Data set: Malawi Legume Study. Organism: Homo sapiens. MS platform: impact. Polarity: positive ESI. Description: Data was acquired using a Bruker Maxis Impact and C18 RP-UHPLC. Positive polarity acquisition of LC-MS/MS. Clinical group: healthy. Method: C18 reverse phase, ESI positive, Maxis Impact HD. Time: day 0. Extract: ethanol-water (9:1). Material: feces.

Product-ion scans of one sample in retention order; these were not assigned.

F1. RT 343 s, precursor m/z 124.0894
33-100%:
124.087
0-8%:
108.034

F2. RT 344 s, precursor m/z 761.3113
33-100%:
184.073,299.140,475.174,476.168
8-33%:
185.083,239.123,241.127,300.141,442.068,475.110,583.231,583.261,584.264,759.284

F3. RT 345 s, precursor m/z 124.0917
33-100%:
83.060,84.957,116.977

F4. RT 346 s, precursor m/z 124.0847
33-100%:
124.086
8-33%:
123.092
0-8%:
123.017,124.038

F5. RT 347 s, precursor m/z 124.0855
33-100%:
124.087
0-8%:
83.061,84.963,107.058

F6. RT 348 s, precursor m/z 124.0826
33-100%:
124.086
0-8%:
91.054

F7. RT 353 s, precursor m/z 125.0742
33-100%:
125.071
8-33%:
84.042,84.961,109.026,120.973

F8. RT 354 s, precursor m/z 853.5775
33-100%:
853.581
8-33%:
165.036,357.878,472.979,630.982,676.090,694.383,738.450,757.038,807.996
0-8%:
176.139,268.873,384.133,826.948

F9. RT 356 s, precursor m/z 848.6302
33-100%:
117.090,184.070,229.135,233.172,291.215,421.259,509.805,526.711,626.144,717.782,743.749,818.392,846.500,848.626

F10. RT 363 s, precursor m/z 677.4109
33-100%:
677.411
8-33%:
631.427
0-8%:
166.091,228.982,294.812,330.893,526.014,560.389,605.775,605.841,634.997,657.494,674.414,675.513

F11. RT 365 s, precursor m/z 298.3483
33-100%:
298.349
8-33%:
90.974,151.113,277.324
0-8%:
120.012,121.065,125.066,131.086,152.155,215.993,247.984,256.995,262.149,286.159

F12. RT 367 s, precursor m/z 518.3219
33-100%:
104.105,459.247,518.327
8-33%:
86.095,184.074,460.250,515.326,516.334
0-8%:
148.985,242.284,313.273,314.283,459.173,461.246
